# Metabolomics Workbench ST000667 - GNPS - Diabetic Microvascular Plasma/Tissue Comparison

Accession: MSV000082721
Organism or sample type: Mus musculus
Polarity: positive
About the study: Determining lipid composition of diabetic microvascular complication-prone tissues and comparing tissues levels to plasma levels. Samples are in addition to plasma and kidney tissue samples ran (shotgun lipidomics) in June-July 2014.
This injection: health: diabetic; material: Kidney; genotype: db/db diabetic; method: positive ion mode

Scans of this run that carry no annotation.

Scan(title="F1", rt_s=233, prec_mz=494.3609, msms=[
    (111.1297, 1),
    (155.0081, 1),
    (195.0262, 2),
    (299.1268, 1),
    (322.3450, 31),
    (340.3520, 15),
    (371.9395, 3),
    (374.2755, 7),
    (392.2752, 5),
    (434.0241, 2),
    (434.2992, 12),
    (476.3480, 16),
    (477.2993, 2),
    (494.3585, 100)
])

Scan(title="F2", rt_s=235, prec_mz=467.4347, msms=[
    (59.0650, 100),
    (85.1027, 6),
    (123.1133, 27),
    (138.1247, 7),
    (169.1286, 16),
    (222.1307, 74),
    (378.3319, 12),
    (409.3827, 50),
    (449.3973, 26)
])

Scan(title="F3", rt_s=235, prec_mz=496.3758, msms=[
    (59.0621, 6),
    (89.0607, 15),
    (133.0846, 37),
    (193.0797, 17),
    (283.1738, 54),
    (436.3242, 100),
    (461.3868, 34),
    (478.3701, 67)
])

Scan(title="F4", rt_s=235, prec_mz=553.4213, msms=[
    (59.0628, 14),
    (195.0428, 8),
    (217.0141, 7),
    (451.2512, 27),
    (471.2704, 12),
    (535.4456, 7),
    (553.4194, 100)
])

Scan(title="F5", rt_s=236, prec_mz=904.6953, msms=[
    (769.2914, 11),
    (809.3342, 4),
    (846.5584, 4),
    (886.3331, 5),
    (886.3793, 4),
    (887.3760, 98),
    (887.6837, 4),
    (904.6932, 100)
])

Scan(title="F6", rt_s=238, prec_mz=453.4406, msms=[
    (59.0635, 64),
    (89.0598, 2),
    (133.0883, 2),
    (138.1298, 4),
    (153.1288, 3),
    (195.0368, 4),
    (217.0170, 10),
    (239.1490, 6),
    (240.1546, 4),
    (259.0647, 32),
    (322.9983, 4),
    (349.2931, 4),
    (371.2805, 12),
    (378.3815, 6),
    (393.3850, 6),
    (424.2723, 3),
    (436.3698, 10),
    (453.4372, 100)
])

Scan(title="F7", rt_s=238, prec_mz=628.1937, msms=[
    (207.0327, 4),
    (223.0631, 28),
    (241.0743, 3),
    (266.9986, 15),
    (281.0504, 19),
    (285.0098, 5),
    (297.0814, 8),
    (299.0610, 4),
    (341.0176, 16),
    (355.0699, 96),
    (359.0287, 4),
    (371.1011, 100),
    (429.0869, 16),
    (445.1199, 28),
    (593.1581, 7),
    (611.1682, 5),
    (628.1942, 53)
])

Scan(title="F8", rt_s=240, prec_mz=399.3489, msms=[
    (57.0714, 13),
    (59.0633, 23),
    (101.0948, 14),
    (173.0894, 10),
    (199.0719, 70),
    (199.0991, 12),
    (214.9589, 16),
    (216.9823, 9),
    (256.9607, 65),
    (274.9579, 19),
    (279.0479, 9),
    (299.1599, 100),
    (338.9678, 88),
    (356.9771, 17),
    (381.3083, 12),
    (381.3485, 30),
    (382.3267, 17),
    (382.3760, 11)
])

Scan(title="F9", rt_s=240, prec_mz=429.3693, msms=[
    (59.0628, 50),
    (73.0486, 11),
    (147.0658, 13),
    (149.0433, 13),
    (165.0894, 8),
    (184.0717, 9),
    (195.0324, 53),
    (249.0311, 5),
    (324.9858, 38),
    (329.0090, 12),
    (341.0194, 77),
    (359.0310, 12),
    (368.9890, 6),
    (371.0607, 100),
    (383.3279, 27),
    (383.3494, 9),
    (411.3711, 10),
    (429.3747, 39)
])

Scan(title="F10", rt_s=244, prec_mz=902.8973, msms=[
    (649.2086, 4),
    (689.2401, 5),
    (767.2872, 11),
    (807.3190, 9),
    (885.3624, 100),
    (886.3668, 32)
])

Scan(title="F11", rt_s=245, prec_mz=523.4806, msms=[
    (59.0621, 27),
    (523.4774, 100)
])

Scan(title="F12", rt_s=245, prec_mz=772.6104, msms=[
    (133.0862, 2),
    (177.1116, 2),
    (184.0718, 3),
    (241.1956, 1),
    (265.1565, 1),
    (266.2734, 1),
    (313.2772, 2),
    (503.3237, 2),
    (613.4728, 11),
    (613.4984, 2),
    (631.4626, 2),
    (631.4900, 2),
    (654.4049, 4),
    (736.4769, 3),
    (754.5051, 10),
    (755.5911, 13),
    (755.6245, 2),
    (772.6104, 100)
])

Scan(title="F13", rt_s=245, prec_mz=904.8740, msms=[
    (768.2921, 3),
    (769.2950, 7),
    (809.3248, 6),
    (885.3660, 19),
    (886.3659, 6),
    (887.3725, 100),
    (888.3749, 6),
    (904.8698, 5)
])

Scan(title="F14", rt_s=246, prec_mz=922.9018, msms=[
    (767.2792, 6),
    (807.3196, 4),
    (885.3604, 100),
    (887.3658, 3),
    (902.3884, 13)
])

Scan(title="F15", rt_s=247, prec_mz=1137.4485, msms=[
    (195.0361, 9),
    (253.0889, 29),
    (943.4172, 100),
    (1079.3848, 3),
    (1137.4496, 29)
])

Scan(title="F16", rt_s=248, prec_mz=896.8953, msms=[
    (184.0733, 10),
    (767.2877, 3),
    (807.3029, 5),
    (838.5629, 12),
    (885.3677, 100),
    (886.3621, 12),
    (888.3760, 12),
    (890.3923, 7),
    (891.3757, 100)
])

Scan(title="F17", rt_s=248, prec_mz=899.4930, msms=[
    (184.0715, 3),
    (759.4781, 3),
    (885.3510, 4),
    (888.3517, 8),
    (890.3753, 19),
    (891.3115, 4),
    (891.3795, 100)
])

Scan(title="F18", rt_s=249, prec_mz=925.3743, msms=[
    (886.3846, 3),
    (887.3680, 7),
    (904.8474, 4),
    (907.3449, 100),
    (922.3389, 3)
])

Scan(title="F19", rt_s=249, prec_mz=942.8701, msms=[
    (59.0623, 4),
    (184.0755, 3),
    (552.4109, 8),
    (552.4379, 4),
    (885.3746, 42),
    (885.4074, 3),
    (904.3434, 100),
    (907.3449, 8),
    (907.3729, 3),
    (908.3261, 4),
    (924.5527, 4),
    (925.6270, 4),
    (934.3657, 5),
    (940.3750, 3),
    (942.8645, 51)
])

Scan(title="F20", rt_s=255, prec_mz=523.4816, msms=[
    (59.0624, 19),
    (59.0697, 3),
    (109.1040, 4),
    (195.0358, 3),
    (446.1244, 5),
    (463.2684, 13),
    (463.3489, 3),
    (523.4839, 100)
])

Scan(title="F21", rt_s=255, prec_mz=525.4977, msms=[
    (59.0631, 35),
    (60.0601, 2),
    (116.9691, 1),
    (128.9533, 2),
    (195.0347, 9),
    (196.1405, 1),
    (275.0708, 2),
    (331.2072, 2),
    (344.0366, 3),
    (405.2238, 3),
    (465.2602, 4),
    (490.0434, 3),
    (490.0652, 1),
    (507.4154, 1),
    (507.4669, 10),
    (508.4173, 1),
    (508.4507, 4),
    (525.4965, 100)
])

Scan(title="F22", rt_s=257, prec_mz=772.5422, msms=[
    (184.0718, 9),
    (197.0784, 1),
    (313.2774, 3),
    (344.2593, 1),
    (367.2761, 1),
    (578.4752, 1),
    (585.5147, 1),
    (599.0353, 1),
    (613.4777, 14),
    (631.4885, 3),
    (631.5118, 1),
    (711.4416, 1),
    (736.4952, 2),
    (754.4915, 11),
    (754.5237, 1),
    (754.5580, 2),
    (770.0085, 2),
    (772.5407, 100)
])

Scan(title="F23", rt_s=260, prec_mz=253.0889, msms=[
    (59.0632, 40),
    (88.9384, 3),
    (116.9682, 71),
    (134.9780, 7),
    (152.9883, 3),
    (195.0362, 100),
    (253.0906, 11)
])

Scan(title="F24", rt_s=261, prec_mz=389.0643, msms=[
    (116.9676, 30),
    (134.9781, 4),
    (195.0358, 100),
    (371.0564, 21),
    (389.0619, 6)
])

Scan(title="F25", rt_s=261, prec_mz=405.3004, msms=[
    (57.0707, 24),
    (59.0628, 20),
    (71.0901, 24),
    (116.9663, 14),
    (149.0264, 100),
    (195.0386, 41),
    (282.9633, 28),
    (293.1695, 14)
])

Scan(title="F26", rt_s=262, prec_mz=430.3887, msms=[
    (57.0707, 1),
    (59.0598, 1),
    (98.0991, 3),
    (101.0601, 3),
    (156.1375, 15),
    (174.1458, 21),
    (195.0391, 6),
    (297.2787, 20),
    (371.0641, 7),
    (372.0611, 10),
    (395.3469, 5),
    (430.3854, 100)
])

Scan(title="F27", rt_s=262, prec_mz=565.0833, msms=[
    (195.0354, 27),
    (310.9958, 9),
    (329.0085, 18),
    (371.0543, 100),
    (565.0784, 3)
])

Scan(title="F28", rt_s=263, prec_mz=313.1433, msms=[
    (59.0638, 11),
    (91.0571, 68),
    (91.0736, 20),
    (121.0276, 10),
    (149.0239, 100),
    (205.0805, 15),
    (205.0889, 17),
    (296.2028, 8),
    (313.1392, 13)
])

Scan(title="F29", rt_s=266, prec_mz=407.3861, msms=[
    (59.0635, 12),
    (109.1003, 8),
    (123.1191, 31),
    (195.0371, 28),
    (224.0693, 12),
    (407.3896, 100)
])

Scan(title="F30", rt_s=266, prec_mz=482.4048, msms=[
    (59.0647, 13),
    (89.0607, 4),
    (89.0684, 6),
    (109.0995, 7),
    (133.0865, 10),
    (177.1188, 37),
    (283.0499, 4),
    (283.1733, 100),
    (341.3065, 12),
    (362.2850, 4),
    (380.3049, 13),
    (441.3349, 9),
    (447.4264, 14),
    (465.3889, 50),
    (465.4306, 10),
    (482.4012, 74)
])

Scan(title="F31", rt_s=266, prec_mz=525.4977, msms=[
    (59.0639, 28),
    (195.0375, 7),
    (383.2807, 15),
    (383.2999, 5),
    (416.0352, 14),
    (418.0484, 3),
    (465.3073, 22),
    (467.3141, 7),
    (525.5026, 100)
])

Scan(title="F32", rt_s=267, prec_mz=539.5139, msms=[
    (59.0613, 4),
    (207.0332, 36),
    (208.0334, 25),
    (209.0165, 5),
    (223.0636, 100),
    (224.0656, 84),
    (225.0447, 18),
    (226.0416, 16),
    (281.0504, 58),
    (282.0508, 66),
    (297.0837, 6),
    (298.0808, 9),
    (299.0602, 28),
    (300.0622, 36),
    (416.0368, 6),
    (459.2820, 4),
    (504.1100, 17),
    (522.1181, 52)
])

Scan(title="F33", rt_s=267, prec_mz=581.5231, msms=[
    (59.0608, 13),
    (383.3419, 7),
    (383.3592, 19),
    (384.3687, 100),
    (417.2612, 18),
    (459.2733, 5),
    (459.2911, 13),
    (461.2716, 5),
    (499.2589, 5),
    (499.2675, 16),
    (521.2468, 11),
    (521.3177, 6),
    (563.5625, 9),
    (564.4507, 9),
    (581.5179, 50)
])

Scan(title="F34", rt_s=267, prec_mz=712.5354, msms=[
    (262.2537, 32),
    (280.2702, 13),
    (355.0724, 6),
    (518.4930, 100),
    (529.1953, 5),
    (601.0357, 15),
    (712.5419, 60)
])

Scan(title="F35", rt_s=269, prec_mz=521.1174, msms=[
    (59.0640, 6),
    (195.0370, 43),
    (207.0313, 29),
    (209.0117, 12),
    (223.0617, 31),
    (223.0765, 13),
    (225.0464, 24),
    (281.0487, 100),
    (297.0815, 5),
    (299.0588, 19),
    (308.8775, 5),
    (334.8620, 20),
    (503.0884, 6),
    (521.1204, 6)
])

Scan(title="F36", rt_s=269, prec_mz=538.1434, msms=[
    (207.0324, 31),
    (209.0101, 6),
    (223.0642, 100),
    (225.0431, 19),
    (281.0510, 72),
    (297.0839, 12),
    (299.0631, 30),
    (326.9646, 3),
    (503.1076, 8),
    (521.1180, 34),
    (538.1434, 22)
])

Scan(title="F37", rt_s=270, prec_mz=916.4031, msms=[
    (621.4818, 5),
    (781.3010, 6),
    (899.3873, 100),
    (916.4045, 21)
])

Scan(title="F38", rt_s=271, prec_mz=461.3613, msms=[
    (149.0583, 14),
    (177.0528, 28),
    (179.0692, 6),
    (193.0886, 3),
    (195.0385, 15),
    (195.0567, 7),
    (201.1318, 5),
    (294.9675, 4),
    (354.9805, 2),
    (399.3273, 2),
    (415.0598, 5),
    (425.3459, 2),
    (426.4075, 10),
    (443.3503, 73),
    (443.3889, 5),
    (461.3591, 100)
])

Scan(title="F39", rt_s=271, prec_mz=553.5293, msms=[
    (59.0622, 32),
    (89.0584, 8),
    (111.0837, 3),
    (176.1022, 5),
    (177.1122, 9),
    (215.0016, 4),
    (283.1768, 3),
    (360.3279, 8),
    (376.2923, 6),
    (459.4683, 7),
    (477.4763, 4),
    (493.3548, 9),
    (525.2660, 5),
    (535.2756, 5),
    (535.4674, 9),
    (536.4542, 100),
    (536.9357, 9),
    (553.5312, 59)
])

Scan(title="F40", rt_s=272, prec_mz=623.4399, msms=[
    (59.0631, 18),
    (184.0809, 1),
    (195.0382, 6),
    (261.1212, 2),
    (371.0568, 25),
    (429.1020, 6),
    (459.2993, 5),
    (482.4094, 2),
    (561.2814, 3),
    (606.4662, 8),
    (606.4880, 2),
    (623.4436, 100)
])

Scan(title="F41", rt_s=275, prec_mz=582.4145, msms=[
    (151.0765, 9),
    (169.0838, 7),
    (197.0809, 73),
    (217.0109, 8),
    (219.0997, 8),
    (231.0992, 6),
    (251.1237, 9),
    (263.1329, 18),
    (277.1365, 12),
    (331.1889, 7),
    (337.1977, 7),
    (416.2667, 11),
    (416.2809, 23),
    (434.2887, 15),
    (533.3538, 38),
    (547.3731, 40),
    (565.3861, 100),
    (582.4088, 24)
])

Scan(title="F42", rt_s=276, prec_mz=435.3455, msms=[
    (57.0758, 5),
    (59.0626, 21),
    (195.0343, 42),
    (216.9417, 9),
    (253.0901, 25),
    (295.1918, 5),
    (314.9827, 100),
    (333.0009, 61),
    (375.0067, 74),
    (417.3980, 26)
])

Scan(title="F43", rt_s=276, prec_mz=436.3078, msms=[
    (71.0877, 1),
    (109.0675, 3),
    (127.1488, 1),
    (149.0196, 14),
    (275.1595, 3),
    (315.9855, 6),
    (374.2794, 6),
    (376.2897, 39),
    (394.2955, 31),
    (419.3151, 12),
    (419.3466, 3),
    (436.3102, 100)
])

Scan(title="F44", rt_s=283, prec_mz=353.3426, msms=[
    (59.0619, 10),
    (69.0748, 14),
    (83.0882, 6),
    (95.0869, 9),
    (111.1157, 17),
    (123.1260, 24),
    (125.0937, 7),
    (128.9540, 15),
    (148.8920, 8),
    (195.0390, 6),
    (232.9846, 100),
    (250.9947, 58),
    (269.0022, 14),
    (293.0089, 57),
    (293.0678, 34),
    (295.3021, 15),
    (317.3140, 20),
    (335.3281, 23)
])

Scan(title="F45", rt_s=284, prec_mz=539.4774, msms=[
    (207.0294, 12),
    (208.0322, 12),
    (223.0635, 36),
    (224.0647, 30),
    (225.0454, 10),
    (281.0519, 42),
    (282.0513, 55),
    (297.0799, 9),
    (298.0841, 11),
    (299.0627, 16),
    (300.0660, 21),
    (326.9666, 7),
    (327.9700, 8),
    (401.9837, 14),
    (416.0392, 13),
    (504.1064, 35),
    (522.1180, 100),
    (539.4727, 9)
])

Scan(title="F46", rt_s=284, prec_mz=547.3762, msms=[
    (116.9667, 8),
    (159.1134, 6),
    (161.1332, 6),
    (195.0346, 42),
    (197.0863, 7),
    (427.0108, 35),
    (451.5148, 21),
    (487.0300, 35),
    (547.3707, 100)
])

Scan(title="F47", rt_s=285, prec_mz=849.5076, msms=[
    (169.1012, 1),
    (184.0720, 7),
    (211.1523, 3),
    (269.2349, 1),
    (293.2340, 1),
    (385.2758, 35),
    (387.2880, 4),
    (521.2636, 7),
    (664.4984, 3),
    (666.5055, 3),
    (831.4930, 30),
    (831.5497, 10),
    (849.5043, 100)
])

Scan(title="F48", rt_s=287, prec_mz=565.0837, msms=[
    (195.0358, 25),
    (268.9499, 4),
    (310.9972, 6),
    (329.0056, 14),
    (353.0391, 6),
    (371.0530, 100),
    (565.0768, 15)
])

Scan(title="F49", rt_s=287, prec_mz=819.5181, msms=[
    (184.0703, 13),
    (337.2751, 70),
    (385.2744, 68),
    (634.5953, 5),
    (819.5279, 100)
])

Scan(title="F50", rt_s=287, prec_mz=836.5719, msms=[
    (184.0731, 5),
    (337.2728, 100),
    (385.2724, 66),
    (647.5037, 4),
    (801.5057, 11),
    (819.5168, 35)
])

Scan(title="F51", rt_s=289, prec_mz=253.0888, msms=[
    (59.0634, 39),
    (116.9686, 67),
    (134.9778, 5),
    (195.0363, 100),
    (253.0900, 13)
])

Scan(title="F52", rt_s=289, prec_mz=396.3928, msms=[
    (57.0705, 4),
    (57.0841, 4),
    (59.0619, 34),
    (71.0880, 8),
    (101.0598, 13),
    (113.1290, 10),
    (119.0712, 8),
    (123.1144, 6),
    (127.1599, 9),
    (141.0908, 5),
    (149.0226, 100),
    (155.1122, 24),
    (195.0609, 5),
    (249.0614, 20),
    (261.1454, 16),
    (361.3362, 15),
    (379.2113, 53),
    (379.3555, 82)
])

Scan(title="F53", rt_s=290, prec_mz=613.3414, msms=[
    (116.9693, 7),
    (195.0352, 100)
])

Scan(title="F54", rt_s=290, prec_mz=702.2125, msms=[
    (223.0636, 19),
    (266.9994, 13),
    (281.0512, 20),
    (285.0111, 4),
    (297.0824, 13),
    (299.0619, 4),
    (315.0924, 3),
    (341.0173, 33),
    (355.0708, 82),
    (359.0289, 6),
    (371.1017, 71),
    (429.0890, 53),
    (445.1199, 51),
    (503.1106, 4),
    (519.1395, 4),
    (651.1447, 3),
    (667.1742, 16),
    (702.2131, 100)
])

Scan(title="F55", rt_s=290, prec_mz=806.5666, msms=[
    (184.0731, 12),
    (621.4844, 36),
    (621.5537, 1),
    (623.4342, 1),
    (647.4904, 4),
    (647.5145, 3),
    (662.4669, 1),
    (665.4968, 4),
    (665.5306, 3),
    (747.4401, 5),
    (748.5291, 2),
    (788.5263, 13),
    (788.5673, 3),
    (806.5591, 100)
])

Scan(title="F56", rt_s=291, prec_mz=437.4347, msms=[
    (59.0636, 11),
    (71.0873, 20),
    (86.1070, 6),
    (111.1189, 5),
    (127.1495, 7),
    (138.1306, 7),
    (149.0224, 32),
    (150.0252, 17),
    (193.2068, 6),
    (195.0310, 6),
    (256.9672, 10),
    (274.9756, 13),
    (276.1647, 17),
    (294.1815, 10),
    (323.1251, 7),
    (377.2854, 14),
    (420.3215, 100),
    (420.3846, 14)
])

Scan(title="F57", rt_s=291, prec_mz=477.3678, msms=[
    (59.0627, 100),
    (195.0352, 5),
    (477.3647, 74)
])

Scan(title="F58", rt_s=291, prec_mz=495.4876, msms=[
    (59.0629, 44),
    (138.1302, 5),
    (259.0625, 2),
    (374.9383, 2),
    (413.2596, 6),
    (413.2805, 2),
    (419.3247, 2),
    (437.4131, 24),
    (477.3853, 2),
    (495.4858, 100)
])

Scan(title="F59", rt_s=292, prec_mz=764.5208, msms=[
    (157.0983, 4),
    (267.2066, 3),
    (282.2805, 3),
    (357.0576, 2),
    (364.2559, 11),
    (383.2558, 21),
    (385.2771, 4),
    (401.2898, 6),
    (579.5194, 5),
    (605.4769, 8),
    (605.4974, 23),
    (623.4891, 35),
    (623.5254, 8),
    (746.4643, 6),
    (746.5223, 61),
    (764.5261, 100)
])

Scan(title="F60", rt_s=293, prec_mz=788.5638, msms=[
    (337.2743, 100),
    (599.4967, 3),
    (771.5176, 18)
])

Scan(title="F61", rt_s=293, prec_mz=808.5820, msms=[
    (184.0736, 20),
    (399.2580, 2),
    (540.2733, 3),
    (621.4672, 2),
    (622.4890, 6),
    (623.4800, 2),
    (623.5056, 8),
    (667.5167, 2),
    (750.5584, 3),
    (772.5344, 2),
    (790.5742, 48),
    (805.9756, 2),
    (808.5751, 100)
])

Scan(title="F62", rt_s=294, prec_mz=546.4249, msms=[
    (121.1031, 2),
    (145.1008, 4),
    (177.1074, 3),
    (195.0428, 3),
    (201.1499, 28),
    (224.1393, 11),
    (234.1245, 5),
    (308.1952, 62),
    (311.2486, 6),
    (385.2659, 13),
    (385.2894, 2),
    (462.3596, 14),
    (511.3811, 39),
    (528.4105, 7),
    (529.3963, 2),
    (529.4190, 2),
    (546.4194, 100)
])

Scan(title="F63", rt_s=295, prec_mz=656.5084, msms=[
    (59.0631, 4),
    (109.1045, 5),
    (155.1098, 4),
    (237.0890, 6),
    (309.0483, 5),
    (383.2486, 52),
    (383.2794, 4),
    (467.3708, 52),
    (591.3719, 5),
    (656.5069, 100)
])

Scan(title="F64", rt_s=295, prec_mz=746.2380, msms=[
    (59.0635, 7),
    (60.0693, 1),
    (184.0747, 15),
    (281.0433, 3),
    (746.2354, 100)
])

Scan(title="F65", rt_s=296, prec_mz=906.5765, msms=[
    (184.0737, 11),
    (293.2357, 19),
    (311.2345, 31),
    (385.2686, 41),
    (389.0648, 13),
    (517.4629, 14),
    (518.4781, 100),
    (599.5131, 13),
    (600.4995, 30),
    (695.4896, 53),
    (695.5193, 11),
    (712.4842, 18),
    (712.5143, 34),
    (713.4979, 15),
    (846.5041, 16),
    (848.5749, 46),
    (848.5968, 20),
    (888.6087, 12)
])

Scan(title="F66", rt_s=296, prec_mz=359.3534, msms=[
    (59.0628, 8),
    (128.9493, 6),
    (136.9335, 7),
    (178.9761, 7),
    (196.9495, 36),
    (214.9629, 10),
    (234.9239, 21),
    (238.9987, 38),
    (239.0257, 8),
    (257.0134, 10),
    (257.9673, 6),
    (274.9953, 11),
    (298.9421, 9),
    (298.9538, 48),
    (299.0154, 9),
    (338.9620, 13),
    (342.0944, 100),
    (342.2243, 10)
])

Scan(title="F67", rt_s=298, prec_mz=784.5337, msms=[
    (184.0732, 32),
    (313.2769, 7),
    (597.4856, 13),
    (598.4879, 22),
    (599.0118, 4),
    (599.4922, 100),
    (611.0403, 13),
    (625.5057, 7),
    (643.4791, 4),
    (643.5403, 6),
    (689.1041, 4),
    (726.5079, 5),
    (741.4613, 4),
    (766.5214, 5),
    (766.5525, 11),
    (781.9847, 3)
])

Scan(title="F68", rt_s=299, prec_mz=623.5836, msms=[
    (59.0617, 8),
    (116.9719, 1),
    (195.0314, 7),
    (210.1852, 3),
    (274.9322, 1),
    (286.2457, 17),
    (371.0513, 14),
    (371.0784, 2),
    (429.1065, 2),
    (547.5206, 11),
    (547.5464, 5),
    (563.2203, 1),
    (606.4459, 1),
    (623.5759, 100)
])

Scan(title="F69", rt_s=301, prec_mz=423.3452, msms=[
    (57.0719, 56),
    (119.0879, 22),
    (151.0740, 53),
    (163.0793, 25),
    (165.0924, 80),
    (172.9476, 26),
    (177.0875, 76),
    (191.1101, 21),
    (195.0459, 21),
    (215.0001, 44),
    (215.1362, 80),
    (247.1704, 47),
    (279.1928, 54),
    (349.2723, 65),
    (373.3021, 67),
    (405.3105, 20),
    (405.3289, 30),
    (405.3421, 100)
])

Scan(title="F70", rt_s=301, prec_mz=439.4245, msms=[
    (59.0625, 100),
    (89.0585, 15),
    (109.1060, 11),
    (123.1189, 18),
    (125.1350, 24),
    (183.1458, 15),
    (239.1462, 25),
    (239.1593, 25),
    (240.1505, 46),
    (379.0106, 85),
    (379.2881, 32),
    (421.4229, 11),
    (422.3578, 45)
])

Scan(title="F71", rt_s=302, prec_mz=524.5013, msms=[
    (109.1053, 4),
    (125.1402, 5),
    (184.0729, 6),
    (205.2105, 9),
    (489.4691, 52),
    (506.3622, 3),
    (507.4819, 100),
    (524.4996, 6)
])

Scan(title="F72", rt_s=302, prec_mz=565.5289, msms=[
    (59.0629, 6),
    (116.9667, 6),
    (195.0363, 31),
    (268.9552, 8),
    (310.9937, 5),
    (329.0047, 21),
    (353.0523, 5),
    (371.0542, 100),
    (565.5281, 51)
])

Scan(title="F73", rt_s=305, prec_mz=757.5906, msms=[
    (59.0635, 6),
    (184.0711, 4),
    (313.2646, 4),
    (514.4542, 6),
    (514.4733, 6),
    (563.5093, 11),
    (598.4882, 9),
    (598.5220, 6),
    (616.4763, 11),
    (616.4966, 18),
    (638.4399, 16),
    (638.4571, 13),
    (697.5258, 100),
    (705.4879, 4),
    (723.5485, 3),
    (739.5062, 14),
    (739.5557, 4),
    (757.5897, 57)
])

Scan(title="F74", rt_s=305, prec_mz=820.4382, msms=[
    (184.0726, 40),
    (185.0830, 4),
    (195.0322, 4),
    (341.1820, 25),
    (477.1653, 5),
    (495.1683, 4),
    (621.4854, 7),
    (635.4973, 19),
    (635.5166, 16),
    (637.4918, 10),
    (648.4877, 7),
    (679.4939, 7),
    (723.5513, 16),
    (723.5887, 10),
    (733.4092, 100),
    (761.4685, 14),
    (762.5261, 28),
    (820.4504, 37)
])
